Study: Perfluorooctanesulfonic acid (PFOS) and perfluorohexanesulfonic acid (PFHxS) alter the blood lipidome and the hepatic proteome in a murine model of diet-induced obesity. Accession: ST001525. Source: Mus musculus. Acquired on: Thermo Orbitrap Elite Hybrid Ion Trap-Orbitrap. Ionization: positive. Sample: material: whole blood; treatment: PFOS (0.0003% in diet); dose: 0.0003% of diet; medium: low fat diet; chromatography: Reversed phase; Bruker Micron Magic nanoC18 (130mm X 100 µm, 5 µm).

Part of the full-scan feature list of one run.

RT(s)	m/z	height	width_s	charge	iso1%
424	1072.307	6.0e3	6	1	98
424	1037.270	4.3e3	7	1	100
424	850.251	2.3e3	7	-	-
424	851.251	2.2e3	7	1	54
424	1221.346	1.8e3	7	1	111
424	1186.309	1.7e3	12	1	101
424	1147.327	1.6e3	9	-	-
424	1112.289	1.4e3	10	1	106
424	1296.362	1.3e3	7	-	-
424	1220.345	1.2e3	7	-	-
424	1295.364	1.0e3	7	-	-
424	1078.263	1.0e3	7	-	-
424	964.252	9.2e2	7	-	-
428	433.089	8.5e2	30	-	-
431	464.150	8.0e2	44	-	-
445	430.888	2.4e4	9	1	8
445	428.891	1.1e4	9	1	9
445	434.882	8.1e3	9	-	-
445	452.870	4.5e3	9	-	-
445	454.867	3.6e3	10	-	-
445	436.879	1.7e3	10	-	-
453	428.891	7.8e3	7	-	-
453	434.882	5.8e3	7	-	-
453	452.870	4.1e3	7	-	-
453	850.251	9.2e2	19	-	-
454	430.888	1.5e4	7	-	-
454	432.885	1.3e4	7	-	-
454	454.867	2.8e3	6	-	-
454	450.873	1.8e3	7	-	-
454	456.864	1.2e3	6	-	-
460	1073.307	1.9e3	24	-	-
460	1037.270	1.8e3	20	-	-
460	851.251	8.6e2	16	-	-
466	1038.271	1.7e3	17	1	72
474	428.891	5.7e3	21	1	12
474	434.882	4.6e3	11	-	-
475	450.114	8.9e2	76	-	-
479	597.153	8.3e2	34	-	-
481	1072.307	3.1e3	11	-	-
481	1074.307	2.9e3	12	1	54
481	452.870	2.8e3	8	-	-
481	1040.269	1.8e3	15	-	-
481	851.251	9.6e2	13	-	-
483	431.892	1.5e3	19	-	-
499	818.781	7.7e2	69	-	-
505	1037.270	1.6e3	11	1	89
508	430.888	2.7e4	10	1	9
508	428.891	1.1e4	17	1	10
508	434.882	7.9e3	10	1	8
508	452.870	7.7e3	10	-	-
508	454.867	6.8e3	8	-	-
508	450.873	4.3e3	8	-	-
508	456.864	2.6e3	11	-	-
508	447.915	8.1e2	8	-	-
537	567.833	1.3e3	85	-	-
537	572.845	1.2e3	122	-	-
537	424.897	8.4e2	18	-	-
537	482.855	7.6e2	23	-	-
540	573.850	1.6e3	106	-	-
540	389.112	1.0e3	233	-	-
540	787.780	8.4e2	36	-	-
540	566.828	7.9e2	11	-	-
541	366.109	8.1e2	29	-	-
543	1032.771	1.2e3	73	-	-
543	1026.755	9.6e2	113	-	-
543	631.809	8.8e2	29	-	-
544	847.796	7.9e2	62	-	-
544	1325.724	7.9e2	93	-	-
546	464.150	9.4e2	12	-	-
548	930.777	1.3e3	100	-	-
551	430.888	2.9e4	6	1	7
551	428.891	1.4e4	6	-	-
551	434.882	9.2e3	6	-	-
551	452.870	8.0e3	6	-	-
551	454.867	7.1e3	6	-	-
551	450.873	4.2e3	6	-	-
551	456.864	2.7e3	7	-	-
551	436.879	2.0e3	6	-	-
556	374.102	1.6e3	152	-	-
556	358.071	1.5e3	46	-	-
556	983.772	7.8e2	49	-	-
560	1195.766	1.2e3	116	-	-
560	975.757	1.1e3	85	-	-
563	844.794	7.8e2	67	-	-
564	974.812	2.1e3	160	-	-
564	896.796	1.6e3	113	-	-
564	1117.748	1.1e3	68	-	-
564	687.200	8.2e2	59	-	-
564	1162.729	8.0e2	92	-	-
566	847.797	7.7e2	54	-	-
567	1253.724	1.0e3	72	-	-
567	352.898	8.1e2	84	-	-
567	522.853	7.9e2	51	-	-
569	709.824	2.6e3	101	-	-
569	1110.787	1.5e3	107	-	-
569	588.856	1.1e3	102	-	-
569	1138.751	8.4e2	108	-	-
569	1144.768	8.1e2	191	-	-
573	1059.789	1.7e3	109	-	-
573	1111.733	1.0e3	72	-	-
